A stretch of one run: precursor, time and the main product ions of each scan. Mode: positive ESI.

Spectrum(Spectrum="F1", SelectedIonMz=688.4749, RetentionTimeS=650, Mz=np.array([251.093,269.103,688.475,233.081,631.415,686.463,205.088,223.095,519.294,459.273,579.311,187.077,325.164,308.148,571.397,628.449,632.427,189.092,516.327,270.106,580.318,161.096,215.070,262.145,307.149,407.165,629.462,234.088]), int=np.array([100,64,63,40,38,27,26,21,16,15,15,14,13,12,11,11,11,10,10,9,8,8,7,7,7,7,7,7]))

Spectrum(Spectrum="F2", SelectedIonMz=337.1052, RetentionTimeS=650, Mz=np.array([337.105,293.172,321.310,335.218,174.098,335.176,195.218,137.140,278.175,304.321,335.289,335.123]), int=np.array([100,10,8,6,5,5,5,5,5,4,4,3]))

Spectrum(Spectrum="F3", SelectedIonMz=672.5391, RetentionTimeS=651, Mz=np.array([672.541,325.168,269.103,293.171,187.075,105.070,421.255,326.162,186.085,670.440,205.084,437.286,237.110,251.089,233.081,223.092,670.621,670.459,529.370,586.436,670.421,338.123,195.132,426.372,184.074,167.107,423.281,658.747]), int=np.array([100,85,73,49,41,37,36,32,31,31,29,29,28,27,27,24,23,22,21,20,20,20,20,20,19,19,19,19]))

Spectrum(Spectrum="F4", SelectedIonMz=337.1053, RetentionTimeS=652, Mz=np.array([337.106,335.143,335.223,184.139,96.093,256.268,258.264,335.302,293.165,335.185,318.878,322.315]), int=np.array([100,6,3,3,3,3,3,3,3,2,2,2]))

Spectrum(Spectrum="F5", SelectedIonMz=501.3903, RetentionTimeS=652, Mz=np.array([501.389,481.392,169.051,395.753,434.326,161.143,490.292,499.352,187.058,192.174,441.310,249.108,375.254,327.288,243.214,270.180]), int=np.array([100,14,13,8,8,8,8,8,7,7,7,7,7,6,6,5]))

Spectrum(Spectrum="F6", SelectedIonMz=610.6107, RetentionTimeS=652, Mz=np.array([610.609,607.410,608.408,495.290,269.100,485.343,389.338,318.302,359.345,356.329,226.076,539.818,606.411,247.203,325.164,359.233,145.103,209.088,184.115,591.465,371.354,607.574,215.067,218.189,288.267,283.268,372.359,486.360]), int=np.array([100,33,21,13,11,11,9,9,9,9,8,8,8,8,8,8,7,7,7,7,7,7,7,7,7,6,6,6]))

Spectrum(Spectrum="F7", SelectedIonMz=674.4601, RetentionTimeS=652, Mz=np.array([674.460,672.544,529.369,605.407,293.175,671.645,237.107,672.628,282.277,279.200,672.440,250.143,199.100,222.157,655.509,519.360,609.399,611.452,269.105,93.068,222.108,252.151,272.161,278.221,333.021,570.489,109.062,333.175]), int=np.array([100,59,48,34,34,33,32,32,30,29,27,27,26,25,25,25,24,22,22,22,22,22,22,21,21,21,21,21]))

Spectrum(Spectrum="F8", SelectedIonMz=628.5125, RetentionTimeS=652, Mz=np.array([485.345,628.518,177.118,463.340,337.107,119.119,625.492,611.473,175.112,273.194,298.192,450.366,93.074,291.238,486.347,487.335,612.494,544.354,245.215,247.212,626.343,459.192]), int=np.array([100,65,56,43,39,36,36,35,31,31,31,30,29,26,25,24,24,23,22,22,22,19]))

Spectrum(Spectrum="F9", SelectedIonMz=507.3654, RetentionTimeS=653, Mz=np.array([507.366,485.809,316.795,463.241,504.901,504.437,505.354,423.330,395.230,492.460,465.798]), int=np.array([100,14,11,11,10,9,8,8,6,6,5]))

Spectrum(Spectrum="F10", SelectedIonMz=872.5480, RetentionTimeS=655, Mz=np.array([872.548,372.179,390.191,344.182,813.539,812.533,184.075,870.647,327.176,700.395,280.166,814.567,308.171,337.158,605.399,606.404,123.111,326.178,753.523,869.585,413.223,870.559,403.242,868.583,869.730,191.135,309.171,326.231]), int=np.array([100,22,17,15,14,14,13,12,11,10,8,8,8,8,8,8,7,7,7,7,6,6,6,6,6,6,6,6]))

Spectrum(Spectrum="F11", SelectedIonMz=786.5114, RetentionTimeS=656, Mz=np.array([786.509,346.163,184.075,726.492,318.172,300.159,502.246,727.502,328.156,254.153,674.384,273.153,782.567,282.149,615.364,364.182,614.357,784.556,531.289,675.384,420.236,666.469,319.169,230.095,670.419,272.171,728.522,400.236]), int=np.array([100,25,22,22,16,15,9,9,9,9,8,8,7,7,7,6,6,6,5,5,5,5,5,5,5,5,5,4]))

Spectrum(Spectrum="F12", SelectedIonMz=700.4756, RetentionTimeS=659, Mz=np.array([700.477,320.152,640.453,528.331,302.143,274.143,529.334,416.205,246.149,641.454,321.154,256.135,588.351,135.121,589.349,292.158,303.142,337.107,284.132,584.389,472.262,201.128,228.140,322.156,230.123,184.074,317.180,173.065]), int=np.array([100,42,24,21,19,17,14,14,13,11,9,9,8,8,7,6,6,6,6,5,5,5,5,5,5,4,4,4]))

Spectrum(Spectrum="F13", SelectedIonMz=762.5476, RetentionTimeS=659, Mz=np.array([762.550,184.075,760.575,759.577,346.171,421.245,318.173,760.628,582.480,334.272,125.000,492.409,300.156,345.747,242.190,285.261,214.041,202.178,368.902,121.101,691.436,282.144,182.184,704.507,577.560,207.137,328.152,404.316]), int=np.array([100,33,19,13,10,10,7,6,5,5,5,5,5,5,4,4,4,4,4,4,4,4,4,3,3,3,3,3]))

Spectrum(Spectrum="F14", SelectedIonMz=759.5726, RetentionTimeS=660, Mz=np.array([759.578,184.075,215.142,632.467,236.991,95.053,647.447,578.562,756.622,113.136,346.171,494.294,506.366,337.100,362.261,593.417,420.252,585.406,522.314,739.532,701.564,334.271,463.254,648.460]), int=np.array([100,88,22,18,18,16,16,16,16,15,15,13,12,11,11,11,11,11,11,10,10,10,10,10]))

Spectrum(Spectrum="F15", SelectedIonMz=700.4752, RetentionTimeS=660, Mz=np.array([700.476,320.150,640.458,528.328,588.350,302.140,256.135,274.143,321.152,641.460,246.148,416.204,529.328,292.155,589.356,257.136,417.217,584.399,642.454,284.135,247.149,275.146,173.062,317.172,303.144,261.112,165.056,293.158]), int=np.array([100,28,19,18,10,9,9,8,6,5,5,5,4,4,3,3,3,3,2,2,2,2,2,2,2,2,2,2]))

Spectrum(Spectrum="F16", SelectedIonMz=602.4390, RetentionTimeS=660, Mz=np.array([602.439,600.430,490.318,225.077,207.065,493.279,491.326,434.251,433.252,545.375,378.186,600.872,161.058,488.300,179.068,209.075,411.272,492.305,546.370,281.136,381.156,376.172,380.353,321.128,494.275,370.734,377.184,376.214]), int=np.array([100,23,19,17,13,11,10,9,9,9,8,8,8,7,7,7,6,5,5,5,5,4,4,4,4,4,4,4]))

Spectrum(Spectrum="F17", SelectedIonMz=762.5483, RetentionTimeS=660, Mz=np.array([762.549,184.075,759.573,334.272,760.584,125.000,577.554,346.161,607.456,200.122,647.441,411.228,429.280,306.290,189.125,600.492,149.039,325.208,149.021,406.178,421.259,365.187,480.265,320.162,758.564,364.182,759.495,760.497]), int=np.array([100,32,17,7,7,6,5,4,4,4,4,4,4,4,3,3,3,3,3,3,3,3,3,2,2,2,2,2]))

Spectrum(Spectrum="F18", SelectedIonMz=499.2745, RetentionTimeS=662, Mz=np.array([181.051,499.274,255.123,199.060,109.065,153.055,125.060,256.129,182.055,370.427,388.299,137.063,464.170,334.178,385.291,133.103,307.254,110.066,173.139,497.345,171.071,439.329,200.065,496.336,497.259]), int=np.array([100,59,59,31,21,20,11,11,10,10,9,9,8,8,8,7,7,7,7,7,6,6,5,5,5]))

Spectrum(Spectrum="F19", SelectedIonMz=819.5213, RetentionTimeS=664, Mz=np.array([184.074,819.527,816.653,519.372,759.500,817.560,699.480,816.560,757.548,760.512,563.462,633.569,477.299,161.116,213.093,119.088,275.204,536.261,143.107,325.135,374.203,763.555,587.354,402.190,564.906,756.528,208.181,520.366]), int=np.array([100,38,18,16,14,11,11,9,9,9,8,8,7,7,7,7,7,7,7,6,6,6,6,5,5,5,5,5]))

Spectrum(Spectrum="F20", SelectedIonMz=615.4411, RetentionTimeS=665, Mz=np.array([615.445,502.314,390.188,503.317,316.120,177.165,428.237,446.247,372.179,362.174,611.622,446.278,613.329,411.289,176.109,415.316,560.384,613.499,221.104,292.230,433.349,504.329,559.388,501.438,612.519,294.203,503.233,131.079]), int=np.array([100,59,30,26,6,6,6,6,5,5,5,5,5,5,4,4,4,4,4,4,4,4,4,4,4,4,4,4]))

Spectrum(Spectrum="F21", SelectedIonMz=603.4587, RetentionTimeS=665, Mz=np.array([603.458,601.542,584.435,268.199,109.101,601.466,600.417,490.310,378.331,456.333,204.185,441.297,448.276,122.107,185.023,332.323,564.345,146.107,229.122,378.188,105.068,410.300,179.088,601.619,135.113,377.200,504.346,337.108]), int=np.array([100,9,8,8,8,8,7,7,7,7,6,6,6,6,6,6,6,6,6,5,5,5,5,5,4,4,4,4]))

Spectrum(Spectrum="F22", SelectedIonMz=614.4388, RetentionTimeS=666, Mz=np.array([614.441,502.314,503.317,390.189,611.618,610.605,391.195,372.174,446.258,558.381,428.246,612.625,504.321,133.103,316.116,193.089,223.156,131.085]), int=np.array([100,39,14,13,6,4,4,3,2,2,2,2,2,2,2,1,1,1]))

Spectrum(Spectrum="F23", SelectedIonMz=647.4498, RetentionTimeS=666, Mz=np.array([647.452,535.325,337.103,423.199,645.493,424.206,536.327,311.072,272.086,537.331,405.195,519.380,261.107,518.316,453.327,610.854,159.058,465.394,244.209,91.053,181.053,538.346,227.112,517.316,135.116,165.095,406.287,441.285]), int=np.array([100,13,6,6,3,3,3,3,2,2,2,2,2,2,2,1,1,1,1,1,1,1,1,1,1,1,1,1]))

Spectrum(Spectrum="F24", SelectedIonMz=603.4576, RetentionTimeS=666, Mz=np.array([603.458,601.448,478.871,244.208,107.090,543.355,191.047,600.988,123.122,566.403,285.205,427.344,600.515,600.478,521.388,407.312]), int=np.array([100,18,8,7,7,7,6,6,6,6,6,6,5,5,5,4]))

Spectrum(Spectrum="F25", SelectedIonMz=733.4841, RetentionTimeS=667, Mz=np.array([733.487,561.340,184.074,449.216,730.516,674.466,731.537,673.467,621.371,235.097,562.347,672.417,670.431,150.076,563.359,424.871,603.303,138.129,730.097,507.271,603.346,185.073,279.086,711.565,133.100,589.561]), int=np.array([100,21,19,18,18,13,13,12,11,10,9,8,7,7,7,7,6,6,6,6,5,5,5,4,4,4]))

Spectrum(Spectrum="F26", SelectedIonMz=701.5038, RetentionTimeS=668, Mz=np.array([701.503,184.076,459.316,247.129,375.191,590.385,302.140,285.013,320.158,589.374,256.133,442.300,640.455,416.201,372.321,263.126,431.252,403.258,460.318,283.183,554.941,321.153,506.346,699.391,376.172,487.334,348.195,528.328]), int=np.array([100,19,12,11,10,10,9,8,8,7,7,7,7,7,7,6,6,6,6,6,6,6,5,5,5,5,5,4]))

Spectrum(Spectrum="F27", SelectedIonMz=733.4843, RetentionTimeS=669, Mz=np.array([733.485,184.072,673.469,561.340,731.522,621.361,730.531,674.475,449.213,279.091,147.122,622.371,159.080,509.227,729.521,731.712,731.473,439.331,623.370,670.423,162.977,409.218,421.879,482.337,622.950,731.761,669.437,280.086]), int=np.array([100,28,24,20,13,12,10,8,8,8,7,7,7,7,6,6,6,6,6,6,5,5,5,5,5,5,5,5]))

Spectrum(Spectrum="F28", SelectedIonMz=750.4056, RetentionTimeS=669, Mz=np.array([709.380,711.379,710.382,712.382,693.346,713.389,586.538,184.074,747.520,694.350,569.532]), int=np.array([100,44,39,23,7,7,5,4,3,3,3]))

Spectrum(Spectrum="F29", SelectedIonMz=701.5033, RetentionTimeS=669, Mz=np.array([701.507,184.075,320.157,460.299,302.140,459.320,376.173,589.392,669.437,256.136,590.380,699.506,133.085,528.330,321.156,698.543,272.207,585.435,699.604,699.554,337.106,414.228,305.174,377.186,339.157,376.226]), int=np.array([100,22,20,18,15,14,13,12,11,11,11,9,9,9,9,9,8,8,7,7,6,6,6,6,6,6]))

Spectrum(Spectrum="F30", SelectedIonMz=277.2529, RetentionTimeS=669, Mz=np.array([277.253,137.095,149.023,256.059,275.239,224.131,275.162,119.093,109.067,259.112,169.967,254.064,135.087,136.089,216.134]), int=np.array([100,13,12,11,9,9,9,8,7,7,6,6,6,6,5]))

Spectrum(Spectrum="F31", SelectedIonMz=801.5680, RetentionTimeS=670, Mz=np.array([801.573,184.072,799.534,799.626,379.926,687.454,233.149,227.202,145.110,798.605,726.444,185.083,300.278,798.535,797.524,259.094,335.216,374.231,291.086,181.042,745.493]), int=np.array([100,11,11,10,8,8,7,7,7,6,6,5,5,5,5,5,5,5,5,5,5]))

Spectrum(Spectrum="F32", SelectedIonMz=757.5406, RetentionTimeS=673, Mz=np.array([712.384,713.388,757.544,714.390,711.384,755.526,311.257,754.537,184.074,629.220,656.322,119.093,247.818,297.135,570.043,345.229,375.940,695.339,647.451,697.356,730.380,337.099,715.391,550.486,753.426,524.229,755.735,229.192]), int=np.array([100,86,75,19,15,14,8,8,8,7,7,7,6,6,6,6,6,6,6,6,5,5,5,5,5,5,5,4]))

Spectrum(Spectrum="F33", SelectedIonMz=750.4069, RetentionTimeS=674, Mz=np.array([709.382,711.381,710.385,712.383,693.347,713.384]), int=np.array([100,47,44,16,4,4]))

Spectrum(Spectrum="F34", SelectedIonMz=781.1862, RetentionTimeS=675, Mz=np.array([781.188,184.074,357.066,337.106,300.066,371.096,445.114,372.097,777.567,355.066,373.095,447.125,446.118,343.022,778.812,374.094,778.560,267.006,506.105,285.003,309.231,779.556,504.113,620.886,287.013,299.076,384.920,234.146]), int=np.array([100,20,16,13,13,13,13,13,11,11,11,9,9,8,8,8,8,8,7,7,7,7,6,6,6,6,6,6]))

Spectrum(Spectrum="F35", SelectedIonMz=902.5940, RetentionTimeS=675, Mz=np.array([902.593,900.585,349.130,899.611,257.115,423.197,845.552,285.113,332.186,841.579,321.138,785.518,358.161,371.166,178.117,388.178,119.054,324.163,479.256,153.080,245.080,670.432,406.194,357.193,842.577,843.585,331.119,175.150]), int=np.array([100,38,33,19,13,13,13,12,12,12,12,11,10,10,10,10,10,9,9,9,9,9,9,9,8,8,8,7]))

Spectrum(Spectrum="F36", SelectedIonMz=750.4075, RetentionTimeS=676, Mz=np.array([709.383,711.382,710.386,712.384,693.351,713.388]), int=np.array([100,57,53,19,4,3]))

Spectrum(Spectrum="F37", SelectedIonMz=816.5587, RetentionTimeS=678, Mz=np.array([816.558,813.560,184.075,305.104,323.115,814.545,295.120,249.109,379.180,754.546,445.249,362.166,704.442,759.495,648.372,389.205,283.122,756.553,142.169,758.549,644.414,601.410,761.515,287.093,363.176,277.110,643.400,278.117]), int=np.array([100,51,45,44,44,38,27,22,21,21,21,21,21,19,18,18,17,16,15,14,14,14,14,13,13,12,12,12]))

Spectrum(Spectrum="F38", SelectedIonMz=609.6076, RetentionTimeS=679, Mz=np.array([609.608,359.340,344.317,135.093,345.319,109.100,606.424,525.518,607.495,161.108,372.345,553.548,497.484,360.353,400.367,498.486,283.263,355.066,148.116,369.185,232.205,607.427,233.199,333.327,149.022,358.324,253.166,254.221]), int=np.array([100,4,4,3,2,2,2,2,2,1,1,1,1,1,1,1,1,1,1,1,1,1,1,1,1,1,1,1]))

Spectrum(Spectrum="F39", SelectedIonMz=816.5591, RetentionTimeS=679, Mz=np.array([816.559,813.560,323.116,814.561,305.102,259.096,184.074,759.497,243.101,699.504,700.467,753.531,756.549,249.112,293.172,757.546,213.099,231.099,223.066,704.435,707.396,760.494,699.472,462.287,702.410,754.542,159.077,199.077]), int=np.array([100,28,24,24,23,21,20,19,16,14,12,11,10,9,9,9,9,9,9,8,8,8,8,8,8,8,7,7]))

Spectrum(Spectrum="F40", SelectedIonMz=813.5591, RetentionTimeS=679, Mz=np.array([813.564,323.116,293.176,759.502,754.516,753.535,757.539,316.155,95.086,305.100,756.533,809.638,384.210,363.166,571.463,287.088,788.552,374.992,431.272,544.332,760.622,163.108,334.162,539.263,644.416,800.546,391.298,299.152]), int=np.array([100,49,41,34,34,33,33,31,30,29,28,27,25,24,23,23,22,22,21,21,21,21,21,20,20,20,19,18]))

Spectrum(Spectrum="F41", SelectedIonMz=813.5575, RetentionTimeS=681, Mz=np.array([813.563,293.172,756.532,362.159,759.502,323.108,305.098,360.144,249.113,704.458,757.544,464.333,380.182,343.181,469.378,121.098,184.071,701.474,322.209,811.637,811.853,365.138,274.154,391.289,647.375,418.229,626.383,811.761]), int=np.array([100,85,68,64,55,51,46,43,43,40,40,39,35,34,32,32,32,31,31,31,31,30,29,29,29,28,27,27]))

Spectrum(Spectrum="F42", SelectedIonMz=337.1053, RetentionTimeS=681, Mz=np.array([337.107,335.221,335.329,335.296,116.108,164.147,335.180,256.273,295.154,129.073,335.379,335.130,224.133]), int=np.array([100,15,10,8,8,7,6,5,5,5,5,4,3]))

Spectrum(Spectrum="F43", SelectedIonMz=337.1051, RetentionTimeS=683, Mz=np.array([337.106,335.179,295.222,335.337,141.170,177.121,335.246,335.118,256.263,334.173]), int=np.array([100,6,5,5,5,5,5,4,3,3]))

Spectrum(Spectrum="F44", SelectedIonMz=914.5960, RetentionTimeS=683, Mz=np.array([914.599,912.676,855.583,795.562,856.604,854.574,305.177,418.188,378.186,812.035,372.163,857.586,109.104,321.133,268.297,354.171,400.165,910.620,911.642,912.624,117.093,211.110,742.473,743.458,747.487,336.160,277.101,383.166]), int=np.array([100,13,12,11,11,11,11,10,10,9,9,8,8,8,8,8,7,7,7,7,7,6,6,6,6,6,5,5]))

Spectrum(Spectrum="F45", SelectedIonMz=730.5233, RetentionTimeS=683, Mz=np.array([279.087,730.520,673.465,561.337,621.361,207.103,449.221,728.512,235.100,261.076,233.086,205.085,674.473,505.283,618.398,562.329,617.402,297.097,622.372,184.075,353.161,409.229,361.234,280.093,547.291,251.090,217.090,595.415]), int=np.array([100,49,40,37,37,31,25,25,23,23,22,18,18,18,17,16,14,14,14,13,13,13,13,11,11,10,9,9]))

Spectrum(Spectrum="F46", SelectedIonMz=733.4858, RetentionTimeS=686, Mz=np.array([733.485,279.088,673.465,297.099,561.340,207.102,730.517,731.521,261.078,674.469,621.364,235.096,233.081,251.092,562.343,280.091,217.087,618.400,622.367,449.214,509.238,195.102,506.277,619.402,617.404,184.075,189.092,675.472]), int=np.array([100,36,23,12,11,11,11,10,10,9,8,8,8,7,6,5,5,4,4,4,3,3,3,3,3,3,3,2]))

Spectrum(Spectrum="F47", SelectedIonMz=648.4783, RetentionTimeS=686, Mz=np.array([648.477,291.115,286.145,378.230,245.115,337.104,304.153,407.236,442.290,379.225,645.620,406.218,287.150,347.178,645.507,646.477,188.108,322.166,423.227,190.125,645.574,434.285,227.108,290.138,518.348,360.208,403.241,147.113]), int=np.array([100,30,24,23,19,19,18,16,14,14,13,12,12,12,11,11,10,10,10,10,10,10,9,9,9,9,9,9]))

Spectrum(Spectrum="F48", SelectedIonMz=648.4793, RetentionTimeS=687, Mz=np.array([648.480,286.144,190.125,122.094,322.163,226.123,645.498,536.340,215.074,246.121,646.510,409.222,217.122,304.154,462.289,193.050,287.153,240.127,276.161,347.177,531.408,245.112,535.318,243.833,107.074,229.272,407.213,230.165]), int=np.array([100,36,25,22,21,14,13,13,12,11,11,11,11,11,10,10,10,10,10,10,10,10,10,9,9,9,9,9]))

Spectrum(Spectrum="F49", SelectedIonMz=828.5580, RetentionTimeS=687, Mz=np.array([828.560,656.410,374.160,716.422,768.530,770.551,334.167,302.183,249.112,389.190,769.546,335.165,771.556,825.558,310.148,300.160,184.070,553.399,332.148,314.135,391.220,826.612,356.147,288.160,445.255,375.177,719.456,313.180]), int=np.array([100,16,15,13,11,9,9,9,8,8,8,8,7,7,7,6,6,6,6,6,6,6,6,5,5,5,5,5]))

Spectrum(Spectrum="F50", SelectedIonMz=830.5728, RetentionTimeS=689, Mz=np.array([830.573,828.558,768.539,771.557,770.549,658.420,375.160,295.116,769.537,288.161,656.413,260.162,718.448,374.159,334.163,328.152,302.170,277.109,306.169,301.151,352.169,546.304,333.152,773.505,553.396,313.176,332.145,346.179]), int=np.array([100,79,14,11,11,9,9,8,7,7,6,6,6,6,6,6,5,5,4,4,4,4,4,4,4,4,4,4]))

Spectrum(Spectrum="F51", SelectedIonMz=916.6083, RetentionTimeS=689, Mz=np.array([916.614,914.598,378.191,321.134,804.492,360.181,361.183,857.588,332.184,314.173,343.171,858.604,796.557,286.186,342.179,333.179,418.191,913.684,358.161,856.592,799.524,83.951,573.357,834.635,280.192,304.184,419.198,645.007]), int=np.array([100,40,15,13,13,13,12,11,11,10,8,7,7,6,6,6,6,5,5,5,5,5,5,5,5,5,5,5]))

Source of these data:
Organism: Tunicata
Mass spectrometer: Bruker Maxis qTOF
Study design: Extracts of South African tunicates were profiled by LC-MS/MS for molecular networking. The runs are individual collected specimens with no designed comparison.
Preparation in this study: Tunicate extracts analysed on a Bruker Maxis qTOF mass spectrometer.
Sample: method: Bruker Maxis qTOF; setting: South Africa marine collection; material: tunicate extract
Title: South African Tunicate Collection
